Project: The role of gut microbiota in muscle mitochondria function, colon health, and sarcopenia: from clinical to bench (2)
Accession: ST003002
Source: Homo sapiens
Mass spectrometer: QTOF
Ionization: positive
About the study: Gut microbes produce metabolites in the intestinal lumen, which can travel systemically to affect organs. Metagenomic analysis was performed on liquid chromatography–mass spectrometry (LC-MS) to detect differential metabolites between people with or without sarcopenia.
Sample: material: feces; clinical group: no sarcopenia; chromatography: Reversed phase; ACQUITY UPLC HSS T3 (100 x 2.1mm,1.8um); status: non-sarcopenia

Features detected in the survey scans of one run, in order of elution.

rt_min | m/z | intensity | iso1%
4.76 | 301.155 | 4.5e2 | -
4.79 | 731.457 | 5.0e2 | -
4.79 | 206.190 | 3.0e2 | -
4.80 | 227.127 | 2.8e2 | -
4.81 | 437.148 | 4.7e2 | -
4.81 | 229.108 | 5.0e2 | -
4.81 | 223.086 | 3.4e2 | -
4.82 | 753.470 | 5.4e2 | 63
4.82 | 82.998 | 3.6e2 | -
4.82 | 261.101 | 3.4e2 | -
4.85 | 775.484 | 5.5e2 | 75
4.85 | 261.159 | 5.0e2 | -
4.86 | 418.212 | 5.2e2 | -
4.86 | 99.980 | 3.8e2 | -
4.86 | 81.070 | 3.0e2 | -
4.87 | 797.496 | 5.8e2 | -
4.87 | 173.960 | 3.6e2 | -
4.88 | 421.306 | 3.8e2 | -
4.88 | 186.118 | 3.7e2 | -
4.88 | 181.123 | 3.2e2 | -
4.88 | 251.163 | 3.0e2 | -
4.88 | 461.298 | 2.6e2 | -
4.89 | 607.311 | 1.1e3 | 39
4.89 | 237.149 | 4.4e2 | -
4.89 | 227.126 | 3.4e2 | -
4.90 | 414.336 | 4.8e2 | -
4.90 | 349.198 | 4.2e2 | -
4.91 | 819.510 | 5.5e2 | -
4.91 | 307.189 | 3.1e2 | -
4.92 | 209.104 | 1.1e3 | -
4.92 | 210.112 | 9.4e2 | -
4.92 | 208.095 | 8.4e2 | -
4.92 | 301.154 | 4.5e2 | -
4.92 | 841.522 | 4.4e2 | -
4.93 | 355.162 | 1.4e3 | -
4.93 | 751.385 | 7.5e2 | -
4.93 | 385.176 | 4.4e2 | -
4.93 | 232.094 | 3.3e2 | -
4.94 | 393.147 | 5.7e2 | -
4.94 | 192.080 | 4.0e2 | -
4.94 | 411.158 | 3.2e2 | -
4.95 | 899.300 | 6.0e2 | -
4.95 | 235.097 | 4.1e2 | -
4.95 | 863.535 | 3.6e2 | 83
4.96 | 138.055 | 4.6e2 | -
4.96 | 477.120 | 4.6e2 | -
4.96 | 170.027 | 6.8e2 | -
4.97 | 376.054 | 7.9e2 | -
4.97 | 108.045 | 6.0e2 | -
4.97 | 110.060 | 4.2e2 | -
4.98 | 885.548 | 3.8e2 | 86
4.98 | 185.052 | 3.2e2 | -
5.00 | 475.124 | 6.1e2 | -
5.00 | 82.998 | 3.5e2 | -
5.01 | 908.063 | 3.7e2 | -
5.01 | 614.300 | 2.8e2 | -
5.02 | 195.138 | 6.4e2 | -
5.02 | 360.106 | 4.3e2 | -
5.02 | 608.314 | 4.1e2 | -
5.03 | 622.330 | 1.7e3 | 32
5.03 | 338.125 | 1.2e3 | -
5.03 | 419.138 | 7.3e2 | -
5.03 | 627.381 | 4.5e2 | 91
5.03 | 929.575 | 4.0e2 | -
5.03 | 94.041 | 3.8e2 | -
5.03 | 626.063 | 3.2e2 | -
5.04 | 130.159 | 2.7e2 | -
5.05 | 399.321 | 8.7e2 | -
5.05 | 396.271 | 5.4e2 | -
5.05 | 640.404 | 4.7e2 | 94
5.05 | 239.163 | 2.8e2 | -
5.05 | 421.198 | 6.7e2 | -
5.05 | 642.057 | 4.6e2 | -
5.06 | 229.142 | 4.5e2 | -
5.07 | 455.157 | 7.6e2 | -
5.07 | 655.079 | 5.4e2 | 75
5.07 | 656.731 | 4.9e2 | 103
5.07 | 225.148 | 4.4e2 | -
5.07 | 633.290 | 4.3e2 | -
5.07 | 237.148 | 4.2e2 | -
5.07 | 207.159 | 3.8e2 | -
5.07 | 319.164 | 2.6e2 | -
5.08 | 333.181 | 1.4e3 | -
5.08 | 387.189 | 8.4e2 | -
5.09 | 307.189 | 4.7e2 | -
5.09 | 255.159 | 3.3e2 | -
5.10 | 452.311 | 8.1e2 | -
5.10 | 670.089 | 5.9e2 | -
5.10 | 342.227 | 4.6e2 | -
5.10 | 671.407 | 4.3e2 | 95
5.10 | 605.294 | 3.5e2 | -
5.10 | 235.131 | 4.9e2 | -
5.11 | 427.118 | 7.8e2 | -
5.11 | 104.993 | 4.7e2 | -
5.11 | 684.430 | 4.4e2 | 133
5.11 | 325.199 | 3.1e2 | -
5.11 | 261.101 | 2.9e2 | -
5.12 | 686.081 | 5.3e2 | 82
5.12 | 211.134 | 2.9e2 | -
5.13 | 700.758 | 5.0e2 | -
5.13 | 699.106 | 4.2e2 | 101
5.13 | 253.142 | 4.0e2 | -
5.14 | 130.108 | 1.6e3 | -
5.14 | 306.092 | 1.3e3 | -
5.14 | 98.070 | 7.8e2 | -
5.14 | 345.051 | 6.0e2 | -
5.14 | 242.130 | 5.9e2 | -
5.14 | 565.370 | 3.1e2 | -
5.15 | 162.032 | 1.2e3 | -
5.15 | 635.164 | 4.1e2 | -
5.15 | 715.433 | 3.7e2 | -
5.15 | 114.064 | 6.1e2 | -
5.15 | 713.781 | 4.4e2 | 100
5.15 | 265.141 | 3.9e2 | -
5.15 | 384.082 | 3.4e2 | -
5.16 | 349.176 | 1.1e3 | -
5.16 | 349.198 | 6.3e2 | -
5.17 | 256.964 | 1.5e3 | -
5.17 | 543.296 | 5.2e2 | -
5.17 | 728.791 | 3.4e2 | -
5.17 | 82.999 | 3.0e2 | -
5.17 | 141.040 | 2.7e2 | -
5.18 | 393.274 | 4.0e2 | -
5.18 | 175.028 | 2.8e2 | -
5.19 | 401.337 | 1.2e3 | -
5.19 | 377.279 | 5.5e2 | -
5.19 | 422.193 | 5.0e2 | -
5.19 | 405.166 | 4.7e2 | -
5.19 | 744.785 | 3.7e2 | -
5.19 | 242.175 | 2.8e2 | -
5.20 | 427.148 | 4.7e2 | -
5.20 | 351.214 | 4.2e2 | -
5.20 | 743.132 | 3.2e2 | 141
5.20 | 414.336 | 1.7e3 | 30
5.20 | 387.189 | 1.2e3 | -
5.20 | 577.336 | 9.1e2 | 47
5.20 | 397.306 | 5.6e2 | -
5.20 | 345.144 | 4.2e2 | -
5.20 | 266.102 | 4.2e2 | -
5.20 | 760.127 | 3.9e2 | -
5.20 | 759.459 | 3.9e2 | -
5.20 | 209.106 | 3.0e2 | -
5.21 | 758.141 | 3.9e2 | -
5.21 | 181.123 | 3.1e2 | -
5.22 | 575.321 | 7.0e2 | 43
5.22 | 774.134 | 5.2e2 | 87
5.22 | 772.816 | 4.3e2 | -
5.22 | 563.353 | 4.1e2 | -
5.22 | 113.060 | 3.5e2 | -
5.22 | 303.171 | 2.9e2 | -
5.23 | 416.352 | 9.9e2 | -
5.23 | 209.154 | 5.3e2 | -
5.23 | 262.981 | 5.0e2 | -
5.23 | 249.147 | 4.8e2 | -
5.23 | 399.320 | 4.1e2 | -
5.23 | 94.041 | 3.9e2 | -
5.24 | 533.254 | 9.3e2 | 39
5.24 | 787.492 | 4.1e2 | -
5.24 | 321.169 | 3.5e2 | -
5.25 | 419.138 | 1.1e3 | -
5.25 | 789.144 | 5.1e2 | -
5.25 | 220.206 | 8.0e2 | -
5.25 | 338.968 | 4.6e2 | -
5.25 | 803.820 | 3.9e2 | -
5.25 | 319.165 | 2.6e2 | -
5.26 | 706.358 | 1.0e3 | 47
5.26 | 207.092 | 9.3e2 | -
5.26 | 87.044 | 6.1e2 | -
5.26 | 418.212 | 5.2e2 | -
5.26 | 82.998 | 3.0e2 | -
5.26 | 85.065 | 2.9e2 | -
5.27 | 500.238 | 6.2e2 | -
5.27 | 251.163 | 4.9e2 | -
5.27 | 81.070 | 4.8e2 | -
5.27 | 360.237 | 4.5e2 | -
5.27 | 818.496 | 4.3e2 | -
5.27 | 579.346 | 3.2e2 | -
5.27 | 417.355 | 3.0e2 | -
5.28 | 227.126 | 4.1e2 | -
5.28 | 373.274 | 4.1e2 | -
5.28 | 295.152 | 3.6e2 | -
5.29 | 629.386 | 4.2e2 | -
5.29 | 629.292 | 3.3e2 | -
5.30 | 704.400 | 1.7e3 | 44
5.30 | 407.136 | 1.1e3 | -
5.30 | 431.135 | 7.8e2 | -
5.30 | 255.160 | 3.0e2 | -
5.30 | 397.108 | 1.0e3 | -
5.30 | 309.206 | 9.9e2 | -
5.30 | 377.126 | 6.6e2 | -
5.30 | 640.395 | 5.2e2 | -
5.30 | 847.514 | 4.8e2 | 97
5.30 | 296.201 | 4.6e2 | -
5.30 | 260.089 | 4.6e2 | -
5.30 | 845.860 | 4.1e2 | 143
5.30 | 309.087 | 4.0e2 | -
5.31 | 352.176 | 7.2e2 | -
5.32 | 651.400 | 5.5e2 | -
5.32 | 860.868 | 5.4e2 | -
5.32 | 650.160 | 5.2e2 | -
5.32 | 862.187 | 4.7e2 | 140
5.32 | 651.652 | 4.6e2 | -
5.33 | 662.406 | 7.6e2 | -
5.33 | 231.041 | 5.3e2 | -
5.33 | 267.196 | 5.1e2 | -
5.33 | 660.917 | 4.5e2 | -
5.33 | 239.164 | 4.5e2 | -
5.33 | 227.164 | 4.3e2 | -
5.33 | 522.220 | 3.9e2 | -
5.33 | 652.640 | 3.7e2 | -
5.33 | 283.190 | 2.9e2 | -
5.34 | 527.104 | 8.2e2 | -
5.34 | 437.058 | 7.7e2 | -
5.34 | 662.156 | 5.6e2 | 118
5.34 | 661.169 | 4.8e2 | -
5.34 | 347.183 | 4.6e2 | -
5.34 | 267.157 | 4.4e2 | -
5.34 | 876.862 | 4.4e2 | 152
5.34 | 317.150 | 4.3e2 | -
5.34 | 663.397 | 4.2e2 | -
5.34 | 875.208 | 3.9e2 | 119
5.34 | 305.173 | 3.7e2 | -
5.34 | 281.174 | 3.5e2 | -
5.34 | 613.298 | 3.2e2 | -
5.34 | 545.312 | 3.2e2 | -
5.34 | 211.133 | 2.9e2 | -
5.35 | 338.232 | 1.3e3 | -
5.35 | 230.049 | 1.1e3 | -
5.35 | 421.080 | 9.4e2 | -
5.35 | 673.414 | 9.2e2 | -
5.35 | 673.163 | 8.5e2 | 83
5.35 | 323.183 | 6.4e2 | -
5.35 | 511.127 | 6.1e2 | -
5.35 | 674.654 | 5.7e2 | -
5.35 | 672.175 | 5.4e2 | -
5.35 | 674.403 | 5.3e2 | 87
5.35 | 893.524 | 5.2e2 | -
5.35 | 365.193 | 5.1e2 | -
5.35 | 891.537 | 4.9e2 | 174
5.35 | 672.425 | 4.4e2 | -
5.35 | 331.034 | 3.1e2 | -
5.35 | 249.043 | 9.2e2 | -
5.35 | 200.165 | 6.7e2 | -
5.35 | 222.147 | 5.1e2 | -
5.35 | 214.072 | 5.1e2 | -
5.35 | 367.209 | 4.8e2 | -
5.35 | 303.170 | 3.2e2 | -
5.35 | 547.360 | 2.8e2 | -
5.36 | 684.420 | 1.2e3 | -
5.36 | 684.170 | 1.0e3 | 74
5.36 | 683.181 | 8.7e2 | -
5.36 | 685.659 | 8.1e2 | -
5.36 | 685.408 | 6.9e2 | 88
5.36 | 682.930 | 6.3e2 | 90
5.36 | 265.179 | 5.9e2 | -
5.36 | 401.337 | 5.5e2 | -
5.36 | 907.867 | 4.3e2 | 138
5.36 | 279.157 | 4.3e2 | -
5.36 | 325.199 | 4.3e2 | -
5.36 | 889.884 | 4.2e2 | 150
5.36 | 561.339 | 3.7e2 | -
5.36 | 363.300 | 3.7e2 | -
5.37 | 361.072 | 1.2e3 | -
5.37 | 696.666 | 9.7e2 | -
5.37 | 694.188 | 9.4e2 | -
5.37 | 693.937 | 9.1e2 | 102
5.37 | 920.888 | 8.3e2 | 122
5.37 | 904.896 | 8.1e2 | -
5.37 | 696.417 | 6.7e2 | 106
5.37 | 906.214 | 6.6e2 | 143
5.37 | 922.876 | 5.6e2 | -
5.37 | 307.189 | 5.3e2 | -
5.37 | 905.229 | 5.3e2 | -
5.37 | 684.921 | 4.7e2 | -
5.37 | 319.164 | 3.9e2 | -
5.37 | 609.325 | 3.3e2 | -
5.37 | 253.142 | 3.1e2 | -
5.38 | 695.426 | 1.5e3 | -
5.38 | 695.176 | 1.4e3 | 80
5.38 | 707.673 | 8.8e2 | 52
5.38 | 271.025 | 8.0e2 | -
5.38 | 695.929 | 5.3e2 | -
5.38 | 95.086 | 4.7e2 | -
5.38 | 94.041 | 4.6e2 | -
5.38 | 937.217 | 4.0e2 | 136
5.38 | 694.689 | 3.7e2 | -
5.38 | 563.353 | 3.0e2 | -
5.39 | 706.433 | 1.7e3 | -
5.39 | 935.564 | 1.2e3 | 109
5.39 | 705.194 | 1.1e3 | 54
5.39 | 706.183 | 1.0e3 | 123
5.39 | 704.943 | 8.9e2 | 114
5.39 | 706.935 | 7.1e2 | -
5.39 | 919.238 | 6.5e2 | 142
5.39 | 578.351 | 4.2e2 | -
5.39 | 577.559 | 4.1e2 | -
5.39 | 569.946 | 3.6e2 | -
5.40 | 716.200 | 1.6e3 | 44
5.40 | 715.950 | 1.1e3 | 112
5.40 | 718.679 | 1.1e3 | 54
5.40 | 718.430 | 8.9e2 | 110
5.40 | 359.269 | 8.0e2 | -
5.40 | 707.423 | 7.6e2 | 86
5.40 | 933.911 | 6.9e2 | 181
5.40 | 951.893 | 4.7e2 | 127
5.40 | 475.123 | 3.7e2 | -
5.40 | 107.070 | 2.9e2 | -
5.40 | 717.190 | 1.5e3 | 91
5.40 | 950.240 | 1.2e3 | 134
5.40 | 948.587 | 1.0e3 | 156
5.40 | 717.942 | 7.5e2 | -
5.40 | 453.143 | 6.3e2 | -
5.40 | 732.439 | 5.7e2 | -
5.40 | 586.564 | 4.7e2 | -
5.40 | 587.356 | 4.7e2 | -
5.40 | 292.227 | 4.6e2 | -
5.40 | 722.923 | 4.6e2 | -
5.40 | 722.673 | 4.6e2 | -
5.40 | 721.432 | 4.2e2 | -
5.40 | 578.550 | 4.1e2 | -
5.40 | 130.159 | 3.6e2 | -
5.40 | 216.195 | 3.5e2 | -
5.40 | 730.923 | 3.3e2 | -
5.40 | 955.897 | 3.2e2 | -
5.41 | 728.196 | 1.7e3 | 113
5.41 | 727.208 | 1.6e3 | 51
5.41 | 726.957 | 1.4e3 | 109
5.41 | 964.915 | 1.3e3 | 153
5.41 | 963.262 | 1.2e3 | 162
5.41 | 729.686 | 1.2e3 | 60
5.41 | 586.364 | 5.7e2 | -
5.41 | 966.570 | 5.0e2 | 148
5.41 | 595.371 | 5.0e2 | -
5.41 | 427.266 | 4.5e2 | -
5.41 | 732.187 | 4.2e2 | 98
5.41 | 733.429 | 4.0e2 | 127
5.41 | 262.981 | 3.4e2 | -
5.42 | 977.938 | 1.5e3 | 122
5.42 | 740.691 | 1.3e3 | -
5.42 | 737.964 | 1.2e3 | 128
5.42 | 740.443 | 1.2e3 | 80
5.42 | 729.437 | 9.9e2 | 106
5.42 | 743.445 | 6.7e2 | -
5.42 | 595.170 | 6.2e2 | -
5.42 | 744.434 | 5.9e2 | -
5.42 | 596.161 | 5.7e2 | -
5.42 | 743.695 | 5.7e2 | -
5.42 | 981.246 | 5.6e2 | 122
5.42 | 596.361 | 5.5e2 | -
5.42 | 985.248 | 5.1e2 | -
5.42 | 744.685 | 4.8e2 | -
5.42 | 594.970 | 4.8e2 | -
5.42 | 594.178 | 4.2e2 | -
5.42 | 985.583 | 3.5e2 | -
5.42 | 743.195 | 3.4e2 | -
5.43 | 979.592 | 1.4e3 | 131
5.43 | 751.698 | 1.3e3 | 68
5.43 | 290.269 | 1.2e3 | -
5.43 | 604.967 | 6.4e2 | -
5.43 | 995.921 | 6.1e2 | 127
5.43 | 741.193 | 5.0e2 | -
5.43 | 755.443 | 4.7e2 | 118
5.43 | 602.982 | 4.2e2 | -
5.43 | 604.766 | 4.2e2 | -
5.43 | 380.089 | 3.5e2 | -
5.43 | 753.187 | 3.0e2 | -
5.43 | 99.980 | 2.9e2 | -
5.44 | 994.267 | 1.6e3 | 134
5.44 | 748.969 | 1.5e3 | 106
5.44 | 992.613 | 1.3e3 | 167
5.44 | 751.450 | 9.7e2 | 121
5.44 | 755.692 | 7.2e2 | -
5.44 | 604.175 | 6.0e2 | -
5.44 | 612.981 | 6.0e2 | -
5.44 | 999.924 | 5.2e2 | -
5.44 | 754.452 | 5.1e2 | 90
5.44 | 605.167 | 4.8e2 | -
5.44 | 603.774 | 4.4e2 | -
5.44 | 1000.258 | 4.2e2 | -
5.44 | 756.193 | 3.2e2 | -
5.45 | 759.976 | 1.6e3 | 110
5.45 | 762.706 | 1.5e3 | 51
5.45 | 762.458 | 1.0e3 | 125
5.45 | 766.699 | 9.1e2 | -
5.45 | 603.975 | 8.2e2 | -
5.45 | 765.459 | 6.6e2 | -
5.45 | 613.971 | 6.1e2 | -
5.45 | 613.182 | 6.1e2 | -
5.45 | 754.203 | 5.5e2 | 102
5.45 | 611.791 | 5.5e2 | -
5.45 | 611.989 | 4.7e2 | -
5.45 | 766.450 | 4.3e2 | 151
5.45 | 765.208 | 4.1e2 | 151
5.45 | 1001.576 | 4.0e2 | -
5.45 | 764.193 | 3.5e2 | -
5.45 | 1014.265 | 2.9e2 | 169
5.45 | 773.712 | 1.7e3 | 56
5.45 | 1008.943 | 1.6e3 | 139
5.45 | 1007.289 | 1.5e3 | 138
5.45 | 1023.617 | 1.5e3 | 149
